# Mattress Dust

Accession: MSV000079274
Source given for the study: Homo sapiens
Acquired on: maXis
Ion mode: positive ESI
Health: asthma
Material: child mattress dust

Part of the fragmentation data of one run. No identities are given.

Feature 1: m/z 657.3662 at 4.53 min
# Peak m/z	Relative intensity (%)
657.365	100

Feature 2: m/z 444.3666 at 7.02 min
# Peak m/z	Relative intensity (%)
444.367	48
325.272	20
323.256	8
308.264	19
307.262	100
263.237	15
246.230	6
245.224	14
177.159	6
175.146	6
167.110	5
149.130	9
133.100	12
121.100	6
109.103	7
105.070	7
99.043	24
95.085	6

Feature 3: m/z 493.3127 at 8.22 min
# Peak m/z	Relative intensity (%)
493.313	100
206.047	4

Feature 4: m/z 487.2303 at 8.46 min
# Peak m/z	Relative intensity (%)
487.230	100
438.198	4
437.187	20
420.177	7
419.177	42
407.271	8
401.167	18
383.152	8
368.282	4
367.281	8
365.144	9
142.937	8

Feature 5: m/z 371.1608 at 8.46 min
# Peak m/z	Relative intensity (%)
369.382	21
326.332	5
325.326	32
324.325	100

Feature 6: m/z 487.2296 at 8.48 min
# Peak m/z	Relative intensity (%)
487.229	100
485.289	8
442.187	4
437.186	16
421.180	4
420.173	7
419.176	38
401.166	17
383.155	13
367.278	7
365.145	11
142.938	10

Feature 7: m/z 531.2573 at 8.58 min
# Peak m/z	Relative intensity (%)
531.256	100
451.293	6
411.303	10
142.937	6

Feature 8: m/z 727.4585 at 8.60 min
# Peak m/z	Relative intensity (%)
727.460	100
641.358	2

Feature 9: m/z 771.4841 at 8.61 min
# Peak m/z	Relative intensity (%)
771.485	100
600.872	3
600.377	3

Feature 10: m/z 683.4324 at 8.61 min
# Peak m/z	Relative intensity (%)
683.433	100
371.163	2

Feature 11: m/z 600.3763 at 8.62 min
# Peak m/z	Relative intensity (%)
600.375	100
598.378	5
597.378	7
333.189	5
144.075	5

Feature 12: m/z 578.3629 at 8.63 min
# Peak m/z	Relative intensity (%)
578.362	100
576.287	22
575.859	6
575.364	8
575.282	27
166.090	6
133.086	8

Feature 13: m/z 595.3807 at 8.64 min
# Peak m/z	Relative intensity (%)
595.380	100
517.368	3

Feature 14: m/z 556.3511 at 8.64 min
# Peak m/z	Relative intensity (%)
556.350	100
553.366	4
475.349	3
474.345	15
473.343	23
377.213	3
177.109	4
144.075	3
133.083	4

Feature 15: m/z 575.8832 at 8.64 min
# Peak m/z	Relative intensity (%)
572.443	31
495.323	48
455.334	100
284.262	58
283.263	90
216.130	94
215.126	71
177.113	63
133.083	32

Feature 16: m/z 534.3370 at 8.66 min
# Peak m/z	Relative intensity (%)
534.336	100
532.357	4
532.258	5
531.828	3
531.322	3
531.262	8
377.212	3
333.182	3
177.110	4
166.088	5
144.074	3
133.084	5

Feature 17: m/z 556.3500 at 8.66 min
# Peak m/z	Relative intensity (%)
556.350	100
554.361	5
553.362	9
475.349	8
474.345	23
473.345	43
377.221	5
177.109	9
144.076	11
133.084	9

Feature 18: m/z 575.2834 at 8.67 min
# Peak m/z	Relative intensity (%)
575.282	100
455.333	9
291.230	6
284.264	4
283.260	5
247.206	11
215.128	4
133.088	6

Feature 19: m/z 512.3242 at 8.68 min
# Peak m/z	Relative intensity (%)
512.324	100
510.333	3
509.820	3
509.325	5
430.323	5
429.315	5
289.156	2
188.098	2
166.089	3
144.076	3
133.085	4

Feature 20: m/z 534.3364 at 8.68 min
# Peak m/z	Relative intensity (%)
534.337	100
532.390	3
532.264	6
531.259	5
133.088	6

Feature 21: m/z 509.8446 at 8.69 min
# Peak m/z	Relative intensity (%)
508.330	41
507.328	100
430.317	4
429.316	13
421.218	3
177.112	5
133.086	7

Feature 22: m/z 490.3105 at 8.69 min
# Peak m/z	Relative intensity (%)
490.310	100
488.806	4
487.805	4
487.363	4
487.297	3
419.176	3
401.168	5
383.155	4
365.148	5
289.159	3
133.086	5

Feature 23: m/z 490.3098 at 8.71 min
# Peak m/z	Relative intensity (%)
490.310	100
488.349	4
487.800	3
487.303	5
481.265	3
437.185	4
419.177	5
401.164	6
383.150	4
296.331	3
289.166	4
177.108	5
144.075	4
133.084	7

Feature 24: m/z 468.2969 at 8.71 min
# Peak m/z	Relative intensity (%)
468.294	100
465.788	4
465.295	6
333.186	8
133.086	8

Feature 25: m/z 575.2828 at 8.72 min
# Peak m/z	Relative intensity (%)
575.282	100
573.393	5
495.320	4
455.334	14
327.198	4
291.235	4
177.110	4
133.085	6

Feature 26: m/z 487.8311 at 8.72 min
# Peak m/z	Relative intensity (%)
485.334	36
419.178	38
401.166	35
383.162	55
377.213	37
365.151	31
333.188	38
177.111	46
144.077	52
133.084	100
121.063	41

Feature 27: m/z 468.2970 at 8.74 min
# Peak m/z	Relative intensity (%)
468.298	100
466.300	5
465.788	5
465.302	10
289.157	4
133.085	5

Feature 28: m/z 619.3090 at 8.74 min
# Peak m/z	Relative intensity (%)
619.308	100
617.421	3
617.373	1
539.346	2
500.359	4
499.360	8
446.275	2

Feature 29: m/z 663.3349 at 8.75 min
# Peak m/z	Relative intensity (%)
663.334	100
661.441	2
661.378	1
583.371	2
544.390	3
543.392	6

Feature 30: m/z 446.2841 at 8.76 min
# Peak m/z	Relative intensity (%)
446.282	100
419.177	23
401.170	17
383.155	17
365.146	9
177.110	9

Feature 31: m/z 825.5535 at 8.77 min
# Peak m/z	Relative intensity (%)
825.552	100
169.191	1
133.085	1

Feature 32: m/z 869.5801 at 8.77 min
# Peak m/z	Relative intensity (%)
869.579	100
133.084	4

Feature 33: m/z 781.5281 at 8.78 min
# Peak m/z	Relative intensity (%)
781.529	100

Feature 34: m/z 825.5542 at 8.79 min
# Peak m/z	Relative intensity (%)
825.554	100
133.086	1

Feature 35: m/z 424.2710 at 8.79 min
# Peak m/z	Relative intensity (%)
424.269	10
324.325	100

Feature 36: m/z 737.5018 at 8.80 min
# Peak m/z	Relative intensity (%)
737.502	100

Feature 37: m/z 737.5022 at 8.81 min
# Peak m/z	Relative intensity (%)
737.502	100

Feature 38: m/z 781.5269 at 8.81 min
# Peak m/z	Relative intensity (%)
781.528	100
184.072	2

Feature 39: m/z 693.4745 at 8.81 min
# Peak m/z	Relative intensity (%)
693.476	100
371.164	1

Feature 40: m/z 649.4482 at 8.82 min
# Peak m/z	Relative intensity (%)
649.911	1
649.449	100
